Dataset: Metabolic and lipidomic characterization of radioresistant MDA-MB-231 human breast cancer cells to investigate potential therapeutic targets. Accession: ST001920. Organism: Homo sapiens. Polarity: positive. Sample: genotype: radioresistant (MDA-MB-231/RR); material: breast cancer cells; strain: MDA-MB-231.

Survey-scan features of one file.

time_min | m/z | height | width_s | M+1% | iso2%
0.60 | 821.0 | 3.5e4 | 6 | 53 | -
0.60 | 562.8 | 2.8e4 | 2 | - | -
0.60 | 508.9 | 2.5e4 | 1 | - | -
0.60 | 763.6 | 2.1e4 | 3 | - | -
0.60 | 764.3 | 2.1e4 | 2 | - | -
0.60 | 532.1 | 3.9e4 | 8 | - | -
0.60 | 721.3 | 3.1e4 | 11 | - | -
0.60 | 806.4 | 2.4e4 | 9 | - | -
0.60 | 669.4 | 2.1e4 | 1 | - | -
0.60 | 805.1 | 3.5e4 | 4 | 77 | -
0.60 | 1036.4 | 2.9e4 | 17 | - | -
0.60 | 1033.9 | 2.7e4 | 11 | - | -
0.60 | 795.8 | 2.6e4 | 20 | - | -
0.60 | 531.7 | 2.6e4 | 1 | - | -
0.60 | 791.5 | 2.4e4 | 2 | - | -
0.60 | 684.1 | 2.4e4 | 5 | - | -
0.60 | 590.9 | 2.3e4 | 9 | - | -
0.60 | 735.5 | 2.1e4 | 7 | - | -
0.60 | 794.1 | 2.0e4 | 3 | - | -
0.60 | 789.0 | 4.3e4 | 1 | - | -
0.60 | 624.2 | 2.6e4 | 7 | - | -
0.60 | 834.2 | 2.5e4 | 1 | - | -
0.60 | 784.2 | 2.5e4 | 2 | - | -
0.60 | 733.0 | 3.4e4 | 1 | - | -
0.60 | 832.6 | 2.9e4 | 22 | - | -
0.60 | 796.0 | 2.8e4 | 8 | - | -
0.60 | 798.5 | 2.5e4 | 7 | - | -
0.60 | 822.9 | 2.4e4 | 11 | - | -
0.60 | 639.2 | 2.2e4 | 7 | - | -
0.60 | 1032.5 | 2.1e4 | 2 | - | -
0.60 | 533.3 | 2.0e4 | 2 | - | -
0.61 | 772.5 | 2.9e4 | 5 | - | -
0.61 | 586.1 | 2.2e4 | 7 | - | -
0.61 | 614.1 | 2.1e4 | 3 | - | -
0.61 | 616.6 | 2.0e4 | 17 | - | -
0.61 | 768.3 | 3.1e4 | 2 | - | -
0.61 | 616.8 | 2.6e4 | 5 | - | -
0.61 | 796.7 | 2.6e4 | 12 | - | -
0.61 | 810.5 | 2.5e4 | 6 | - | -
0.61 | 808.7 | 2.5e4 | 5 | - | -
0.61 | 895.7 | 4.2e4 | 3 | - | -
0.61 | 762.7 | 3.0e4 | 5 | - | -
0.61 | 1036.7 | 2.8e4 | 5 | - | -
0.61 | 523.0 | 2.3e4 | 22 | - | -
0.61 | 985.6 | 3.0e4 | 4 | - | -
0.61 | 563.9 | 2.5e4 | 6 | - | -
0.61 | 627.9 | 2.4e4 | 1 | - | -
0.61 | 643.2 | 2.3e4 | 4 | - | -
0.61 | 793.6 | 2.3e4 | 1 | - | -
0.61 | 622.3 | 2.1e4 | 1 | - | -
0.61 | 508.6 | 3.6e4 | 7 | - | -
0.61 | 823.5 | 2.6e4 | 4 | - | -
0.61 | 626.0 | 2.6e4 | 5 | - | -
0.61 | 836.0 | 2.2e4 | 8 | - | -
0.61 | 897.6 | 2.1e4 | 2 | 54 | -
0.61 | 1041.0 | 2.0e4 | 1 | - | -
0.62 | 608.3 | 3.6e4 | 5 | - | -
0.62 | 805.4 | 2.9e4 | 2 | - | -
0.62 | 623.2 | 2.6e4 | 8 | - | -
0.62 | 718.3 | 2.6e4 | 5 | - | -
0.62 | 1060.3 | 2.5e4 | 1 | - | -
0.62 | 1008.6 | 2.4e4 | 4 | - | -
0.62 | 808.5 | 2.4e4 | 1 | - | -
0.62 | 596.9 | 2.3e4 | 5 | - | -
0.62 | 773.4 | 2.2e4 | 17 | - | -
0.62 | 1033.7 | 2.1e4 | 3 | - | -
0.62 | 625.0 | 3.6e4 | 11 | - | -
0.62 | 685.1 | 2.7e4 | 6 | - | -
0.62 | 641.2 | 2.6e4 | 12 | - | -
0.62 | 676.3 | 2.2e4 | 3 | - | -
0.62 | 797.9 | 2.2e4 | 12 | - | -
0.62 | 753.4 | 2.2e4 | 4 | 74 | -
0.62 | 832.3 | 2.7e4 | 6 | - | -
0.62 | 790.7 | 2.6e4 | 9 | - | -
0.62 | 597.5 | 2.4e4 | 2 | - | -
0.62 | 814.3 | 2.4e4 | 4 | - | -
0.62 | 719.9 | 2.3e4 | 1 | - | -
0.62 | 825.8 | 2.1e4 | 4 | - | -
0.62 | 744.3 | 2.1e4 | 5 | - | -
0.62 | 576.8 | 3.8e4 | 8 | - | -
0.62 | 734.5 | 3.6e4 | 4 | - | -
0.62 | 759.1 | 3.4e4 | 4 | - | -
0.62 | 790.1 | 3.3e4 | 3 | - | -
0.62 | 684.2 | 2.4e4 | 4 | - | -
0.62 | 769.5 | 2.3e4 | 5 | - | -
0.62 | 1036.2 | 2.2e4 | 1 | - | -
0.62 | 1014.9 | 2.1e4 | 3 | - | -
0.62 | 1168.0 | 2.0e4 | 2 | - | -
0.63 | 612.1 | 3.4e4 | 7 | - | -
0.63 | 762.5 | 3.3e4 | 13 | - | -
0.63 | 790.5 | 2.9e4 | 14 | - | -
0.63 | 600.6 | 2.8e4 | 9 | - | -
0.63 | 627.2 | 2.8e4 | 3 | - | -
0.63 | 564.4 | 2.6e4 | 1 | - | -
0.63 | 808.3 | 2.5e4 | 5 | - | -
0.63 | 719.3 | 2.2e4 | 5 | - | -
0.63 | 832.9 | 2.9e4 | 7 | - | -
0.63 | 485.1 | 2.2e4 | 2 | - | -
0.63 | 830.8 | 2.0e4 | 1 | - | -
0.63 | 811.5 | 2.0e4 | 8 | - | -
0.63 | 1035.4 | 3.5e4 | 4 | - | -
0.63 | 1037.5 | 2.5e4 | 5 | - | -
0.63 | 763.1 | 2.3e4 | 5 | - | -
0.63 | 894.4 | 2.1e4 | 1 | - | -
0.63 | 906.6 | 2.0e4 | 1 | - | -
0.63 | 842.9 | 2.5e4 | 3 | - | -
0.63 | 607.0 | 2.4e4 | 16 | - | -
0.63 | 825.0 | 2.3e4 | 12 | - | -
0.63 | 831.2 | 2.3e4 | 10 | - | -
0.63 | 590.9 | 2.3e4 | 10 | - | -
0.63 | 591.9 | 2.3e4 | 2 | - | -
0.63 | 822.1 | 2.2e4 | 2 | - | -
0.63 | 1033.6 | 2.2e4 | 15 | - | -
0.63 | 564.9 | 2.1e4 | 6 | - | -
0.63 | 960.0 | 2.1e4 | 1 | - | -
0.63 | 623.7 | 2.1e4 | 3 | - | -
0.63 | 733.3 | 2.8e4 | 3 | - | -
0.63 | 599.0 | 2.1e4 | 6 | - | -
0.63 | 792.4 | 2.1e4 | 6 | - | -
0.63 | 828.8 | 2.1e4 | 5 | - | -
0.64 | 985.4 | 3.4e4 | 1 | - | -
0.64 | 835.2 | 2.3e4 | 3 | - | -
0.64 | 614.9 | 3.1e4 | 3 | - | -
0.64 | 580.3 | 2.4e4 | 4 | - | -
0.64 | 781.5 | 2.4e4 | 2 | - | -
0.64 | 811.4 | 2.3e4 | 10 | - | -
0.64 | 748.3 | 2.2e4 | 10 | - | -
0.64 | 720.7 | 4.1e4 | 1 | 48 | -
0.64 | 772.6 | 2.4e4 | 9 | - | -
0.64 | 628.7 | 2.2e4 | 1 | - | -
0.64 | 590.6 | 2.6e4 | 8 | - | -
0.64 | 742.5 | 2.4e4 | 2 | - | -
0.64 | 826.3 | 2.3e4 | 1 | - | -
0.64 | 643.0 | 2.2e4 | 6 | - | -
0.64 | 1071.2 | 2.1e4 | 5 | - | -
0.64 | 596.5 | 2.0e4 | 4 | - | -
0.64 | 794.6 | 2.0e4 | 1 | - | -
0.64 | 848.6 | 2.0e4 | 5 | - | -
0.64 | 611.5 | 3.9e4 | 11 | - | -
0.64 | 585.2 | 3.3e4 | 5 | - | -
0.64 | 775.0 | 2.4e4 | 1 | - | -
0.65 | 799.7 | 3.9e4 | 7 | - | -
0.65 | 746.5 | 3.6e4 | 7 | - | -
0.65 | 585.2 | 3.5e4 | 6 | - | -
0.65 | 768.4 | 3.1e4 | 7 | - | -
0.65 | 831.6 | 2.7e4 | 4 | - | -
0.65 | 1015.3 | 2.5e4 | 3 | - | -
0.65 | 641.3 | 2.5e4 | 4 | - | -
0.65 | 626.9 | 2.5e4 | 1 | - | -
0.65 | 719.6 | 2.2e4 | 8 | - | -
0.65 | 628.2 | 2.1e4 | 5 | - | -
0.65 | 596.9 | 2.1e4 | 3 | - | -
0.65 | 730.6 | 2.1e4 | 8 | - | -
0.65 | 704.1 | 2.0e4 | 1 | - | -
0.65 | 758.8 | 4.0e4 | 3 | - | -
0.65 | 734.6 | 3.4e4 | 4 | - | -
0.65 | 1040.3 | 2.5e4 | 2 | - | -
0.65 | 504.6 | 2.5e4 | 12 | - | -
0.65 | 622.5 | 2.4e4 | 2 | - | -
0.65 | 894.7 | 2.3e4 | 2 | - | -
0.65 | 704.5 | 2.2e4 | 17 | 54 | -
0.65 | 484.8 | 2.2e4 | 6 | - | -
0.65 | 777.4 | 2.1e4 | 6 | - | -
0.65 | 1040.7 | 2.1e4 | 3 | - | -
0.65 | 1071.8 | 2.0e4 | 4 | - | -
0.65 | 641.6 | 2.6e4 | 2 | - | -
0.65 | 811.5 | 2.4e4 | 10 | - | -
0.65 | 1037.3 | 2.3e4 | 12 | - | -
0.65 | 1035.8 | 2.8e4 | 20 | - | -
0.65 | 633.2 | 2.6e4 | 2 | - | -
0.65 | 1037.4 | 2.4e4 | 8 | - | -
0.65 | 834.8 | 2.3e4 | 2 | - | -
0.65 | 789.5 | 4.1e4 | 2 | - | -
0.65 | 615.0 | 2.8e4 | 4 | 62 | -
0.65 | 831.9 | 2.6e4 | 2 | - | -
0.65 | 986.1 | 2.5e4 | 8 | - | -
0.65 | 776.2 | 2.3e4 | 4 | - | -
0.66 | 832.5 | 3.0e4 | 2 | - | -
0.66 | 593.8 | 2.9e4 | 2 | - | -
0.66 | 577.7 | 2.8e4 | 6 | - | -
0.66 | 783.4 | 2.1e4 | 3 | - | -
0.66 | 522.0 | 2.0e4 | 2 | - | -
0.66 | 732.8 | 4.4e4 | 1 | - | -
0.66 | 578.1 | 4.0e4 | 11 | - | -
0.66 | 799.9 | 3.9e4 | 2 | - | -
0.66 | 642.7 | 2.0e4 | 4 | 59 | -
0.66 | 686.8 | 2.0e4 | 3 | - | -
0.66 | 706.6 | 2.5e4 | 4 | - | -
0.66 | 640.0 | 2.3e4 | 6 | - | -
0.66 | 784.6 | 4.3e4 | 5 | - | -
0.66 | 608.0 | 3.2e4 | 4 | - | -
0.66 | 808.5 | 2.9e4 | 7 | - | -
0.66 | 703.4 | 2.7e4 | 9 | - | -
0.66 | 747.5 | 2.6e4 | 1 | - | -
0.66 | 826.3 | 2.6e4 | 2 | 74 | -
0.66 | 1168.3 | 2.4e4 | 10 | - | -
0.66 | 747.6 | 2.4e4 | 6 | - | -
0.66 | 598.5 | 2.0e4 | 2 | - | -
0.66 | 1168.1 | 2.0e4 | 2 | - | -
0.66 | 812.3 | 2.0e4 | 2 | 82 | -
0.66 | 734.8 | 2.0e4 | 1 | - | -
0.66 | 593.2 | 3.3e4 | 2 | - | -
0.66 | 798.7 | 2.9e4 | 9 | - | -
0.66 | 985.6 | 2.7e4 | 5 | - | -
0.66 | 1034.5 | 2.2e4 | 11 | - | -
0.66 | 686.0 | 2.1e4 | 6 | - | -
0.67 | 609.9 | 4.2e4 | 14 | - | -
0.67 | 774.9 | 3.4e4 | 19 | - | -
0.67 | 596.1 | 3.0e4 | 3 | - | -
0.67 | 824.0 | 2.2e4 | 2 | - | -
0.67 | 628.6 | 2.2e4 | 2 | - | -
0.67 | 1007.3 | 2.2e4 | 4 | - | -
0.67 | 794.2 | 2.1e4 | 3 | - | -
0.67 | 792.5 | 3.0e4 | 6 | - | -
0.67 | 809.5 | 2.3e4 | 12 | - | -
0.67 | 768.2 | 2.2e4 | 3 | - | -
0.67 | 585.5 | 2.2e4 | 3 | - | -
0.67 | 565.0 | 2.1e4 | 15 | - | -
0.67 | 676.1 | 2.1e4 | 4 | - | -
0.67 | 758.7 | 4.1e4 | 10 | - | -
0.67 | 593.1 | 3.9e4 | 10 | - | -
0.67 | 774.7 | 3.5e4 | 6 | - | -
0.67 | 783.0 | 3.0e4 | 2 | - | -
0.67 | 595.9 | 2.9e4 | 7 | - | -
0.67 | 762.2 | 2.9e4 | 4 | 74 | -
0.67 | 718.5 | 2.6e4 | 7 | - | -
0.67 | 1169.3 | 2.4e4 | 7 | - | -
0.67 | 1037.1 | 2.1e4 | 2 | 91 | -
0.67 | 721.7 | 2.1e4 | 1 | - | -
0.67 | 833.9 | 3.0e4 | 4 | - | -
0.67 | 703.9 | 2.8e4 | 4 | - | -
0.67 | 669.2 | 2.1e4 | 3 | - | -
0.67 | 703.5 | 2.6e4 | 5 | - | -
0.67 | 537.2 | 2.5e4 | 4 | - | -
0.67 | 794.4 | 2.4e4 | 2 | - | -
0.67 | 813.4 | 2.1e4 | 7 | - | -
0.67 | 750.3 | 2.1e4 | 3 | - | -
0.68 | 785.3 | 4.2e4 | 14 | - | -
0.68 | 733.2 | 2.4e4 | 2 | - | -
0.68 | 744.5 | 2.3e4 | 5 | - | -
0.68 | 677.2 | 2.2e4 | 6 | - | -
0.68 | 480.6 | 2.1e4 | 3 | - | -
0.68 | 531.7 | 2.0e4 | 3 | - | -
0.68 | 784.6 | 4.2e4 | 7 | - | -
0.68 | 626.9 | 3.0e4 | 6 | - | -
0.68 | 795.8 | 2.9e4 | 1 | - | -
0.68 | 522.4 | 2.8e4 | 11 | - | -
0.68 | 778.3 | 2.6e4 | 8 | - | -
0.68 | 1008.3 | 2.4e4 | 6 | - | -
0.68 | 622.8 | 2.4e4 | 9 | - | -
0.68 | 522.1 | 2.3e4 | 6 | - | -
0.68 | 706.3 | 2.1e4 | 1 | - | -
0.68 | 1009.8 | 3.0e4 | 3 | - | -
0.68 | 831.8 | 2.4e4 | 7 | - | -
0.68 | 535.3 | 2.1e4 | 6 | - | -
0.68 | 766.4 | 2.0e4 | 7 | - | -
0.68 | 687.7 | 2.0e4 | 3 | - | -
0.68 | 686.1 | 2.5e4 | 10 | - | -
0.68 | 986.7 | 2.0e4 | 2 | - | -
0.68 | 799.1 | 2.9e4 | 9 | - | -
0.68 | 896.6 | 2.5e4 | 1 | - | -
0.68 | 822.2 | 2.4e4 | 8 | - | -
0.68 | 580.9 | 2.2e4 | 8 | - | -
0.68 | 768.7 | 2.0e4 | 1 | - | -
0.69 | 817.0 | 4.2e4 | 8 | - | -
0.69 | 814.8 | 3.1e4 | 2 | - | -
0.69 | 626.5 | 2.7e4 | 2 | - | -
0.69 | 617.1 | 2.3e4 | 3 | - | -
0.69 | 599.9 | 2.2e4 | 4 | - | -
0.69 | 1036.7 | 3.3e4 | 4 | - | -
0.69 | 810.5 | 2.8e4 | 6 | - | -
0.69 | 706.4 | 2.6e4 | 6 | - | -
0.69 | 812.6 | 2.2e4 | 8 | - | -
0.69 | 734.5 | 3.3e4 | 3 | - | -
0.69 | 821.2 | 2.7e4 | 8 | - | -
0.69 | 504.6 | 2.3e4 | 5 | - | -
0.69 | 782.1 | 2.1e4 | 2 | - | -
0.69 | 564.2 | 3.1e4 | 4 | - | -
0.69 | 687.1 | 2.6e4 | 8 | - | -
0.69 | 532.6 | 2.5e4 | 2 | - | -
0.69 | 684.0 | 2.3e4 | 3 | - | -
0.69 | 830.9 | 2.3e4 | 5 | - | -
0.69 | 586.3 | 2.1e4 | 5 | - | -
0.70 | 608.5 | 4.3e4 | 4 | - | -
0.70 | 758.2 | 3.5e4 | 5 | - | -
0.70 | 746.5 | 3.0e4 | 4 | - | -
0.70 | 815.9 | 2.3e4 | 5 | - | -
0.70 | 945.1 | 2.0e4 | 3 | - | -
0.70 | 532.2 | 3.8e4 | 6 | - | -
0.70 | 625.0 | 2.8e4 | 9 | - | -
0.70 | 719.3 | 2.0e4 | 3 | - | -
0.70 | 782.6 | 3.5e4 | 3 | - | -
0.70 | 828.2 | 2.7e4 | 7 | - | -
0.70 | 681.1 | 2.0e4 | 4 | - | -
0.70 | 626.9 | 3.2e4 | 9 | - | -
0.70 | 837.3 | 2.1e4 | 2 | - | -
0.70 | 795.5 | 2.1e4 | 4 | - | -
0.70 | 815.1 | 4.0e4 | 3 | - | -
0.70 | 614.9 | 2.7e4 | 8 | - | -
0.70 | 776.4 | 2.5e4 | 3 | - | -
0.70 | 825.9 | 2.4e4 | 3 | - | -
0.71 | 733.5 | 3.4e4 | 9 | - | -
0.71 | 721.4 | 3.1e4 | 1 | - | -
0.71 | 607.9 | 2.9e4 | 5 | - | -
0.71 | 823.1 | 2.8e4 | 4 | - | -
0.71 | 641.2 | 2.3e4 | 6 | - | -
0.71 | 897.6 | 2.1e4 | 2 | - | -
0.71 | 1036.2 | 3.4e4 | 4 | - | -
0.71 | 832.5 | 3.3e4 | 3 | - | -
0.71 | 576.4 | 3.3e4 | 2 | - | -
0.71 | 805.5 | 3.1e4 | 3 | - | -
0.71 | 607.6 | 2.8e4 | 4 | - | -
0.71 | 640.0 | 2.5e4 | 5 | - | -
0.71 | 774.2 | 2.4e4 | 8 | - | -
0.71 | 598.6 | 2.3e4 | 3 | - | -
0.71 | 705.6 | 2.2e4 | 3 | - | -
0.71 | 769.4 | 2.2e4 | 6 | - | -
0.71 | 777.4 | 2.2e4 | 1 | - | -
0.71 | 657.3 | 2.0e4 | 3 | 59 | -
0.71 | 508.7 | 3.0e4 | 3 | - | -
0.71 | 624.8 | 2.9e4 | 7 | - | -
0.71 | 799.0 | 2.9e4 | 6 | - | -
0.71 | 591.9 | 2.6e4 | 6 | - | -
0.71 | 895.0 | 2.6e4 | 6 | - | -
0.71 | 718.4 | 2.4e4 | 4 | - | -
0.71 | 504.7 | 2.4e4 | 1 | - | -
0.71 | 810.6 | 2.4e4 | 8 | - | -
0.71 | 1032.5 | 2.3e4 | 2 | - | -
0.71 | 600.7 | 2.1e4 | 4 | - | -
0.71 | 537.3 | 2.1e4 | 2 | - | -
0.71 | 782.5 | 3.4e4 | 2 | - | -
0.71 | 734.5 | 3.1e4 | 9 | 61 | -
0.71 | 820.9 | 2.8e4 | 1 | - | -
0.71 | 704.4 | 2.7e4 | 9 | - | -
0.71 | 984.8 | 2.4e4 | 7 | - | -
0.71 | 813.6 | 2.4e4 | 3 | - | -
0.71 | 721.4 | 2.4e4 | 2 | - | -
0.71 | 744.4 | 2.1e4 | 2 | - | -
0.71 | 1041.6 | 2.0e4 | 8 | - | -
0.72 | 522.8 | 3.6e4 | 2 | - | -
0.72 | 576.5 | 3.4e4 | 9 | - | -
0.72 | 808.5 | 2.5e4 | 7 | - | -
0.72 | 642.0 | 2.1e4 | 1 | - | -
0.72 | 624.4 | 3.1e4 | 10 | - | -
0.72 | 762.6 | 2.7e4 | 2 | 53 | -
0.72 | 596.2 | 2.6e4 | 2 | - | -
0.72 | 986.3 | 2.6e4 | 11 | 97 | -
0.72 | 835.3 | 2.4e4 | 4 | - | -
0.72 | 1038.5 | 2.3e4 | 7 | - | -
0.72 | 824.3 | 2.2e4 | 9 | - | -
0.72 | 600.9 | 2.2e4 | 5 | - | -
0.72 | 796.4 | 2.0e4 | 1 | - | -
0.72 | 628.8 | 2.0e4 | 5 | - | -
0.72 | 595.5 | 3.7e4 | 5 | - | -
0.72 | 576.4 | 3.5e4 | 4 | - | -
0.72 | 595.8 | 2.9e4 | 1 | - | -
0.72 | 733.1 | 2.8e4 | 3 | - | -
0.72 | 562.7 | 2.5e4 | 2 | - | -
0.72 | 677.0 | 2.2e4 | 6 | 64 | -
0.72 | 777.5 | 2.0e4 | 2 | - | -
0.72 | 612.0 | 4.0e4 | 4 | - | -
0.72 | 828.4 | 2.4e4 | 5 | - | -
0.72 | 812.8 | 2.2e4 | 4 | - | -
0.72 | 685.3 | 2.2e4 | 1 | - | -
0.72 | 626.1 | 2.1e4 | 3 | - | -
0.72 | 792.4 | 2.9e4 | 7 | 63 | -
0.72 | 782.6 | 2.5e4 | 5 | - | -
0.72 | 522.7 | 2.3e4 | 15 | - | -
0.72 | 630.8 | 2.1e4 | 8 | - | -
0.73 | 986.3 | 2.6e4 | 9 | 90 | -
0.73 | 830.4 | 2.5e4 | 16 | - | -
0.73 | 814.6 | 3.3e4 | 8 | - | -
0.73 | 626.3 | 2.6e4 | 5 | - | -
0.73 | 684.3 | 2.4e4 | 4 | - | -
0.73 | 1033.8 | 2.3e4 | 10 | - | -
0.73 | 806.0 | 2.1e4 | 1 | - | -
0.73 | 944.8 | 2.1e4 | 3 | - | -
0.73 | 628.1 | 2.0e4 | 3 | - | -
0.73 | 579.3 | 3.8e4 | 4 | - | -
0.73 | 895.7 | 3.1e4 | 3 | - | -
0.73 | 585.4 | 2.7e4 | 3 | - | -
0.73 | 574.9 | 2.0e4 | 4 | - | -
0.73 | 768.4 | 3.9e4 | 4 | - | -
0.73 | 758.0 | 2.9e4 | 1 | - | -
0.73 | 986.7 | 2.8e4 | 1 | - | -
0.73 | 794.6 | 2.7e4 | 1 | - | -
0.73 | 623.9 | 2.5e4 | 14 | - | -
0.73 | 806.6 | 2.3e4 | 9 | - | -
0.73 | 1015.3 | 2.0e4 | 5 | - | -
0.73 | 591.8 | 2.0e4 | 2 | - | -
0.73 | 785.2 | 3.7e4 | 5 | - | -
0.73 | 789.8 | 3.5e4 | 5 | - | -
0.73 | 684.0 | 3.3e4 | 4 | 60 | -
0.73 | 821.0 | 2.9e4 | 6 | - | -
0.73 | 615.1 | 2.6e4 | 6 | - | -
0.73 | 772.9 | 2.6e4 | 10 | - | -
0.73 | 1032.7 | 2.1e4 | 1 | - | -
0.73 | 1039.2 | 2.0e4 | 2 | - | -
0.74 | 585.1 | 3.6e4 | 10 | - | -
0.74 | 1036.9 | 2.2e4 | 3 | - | -
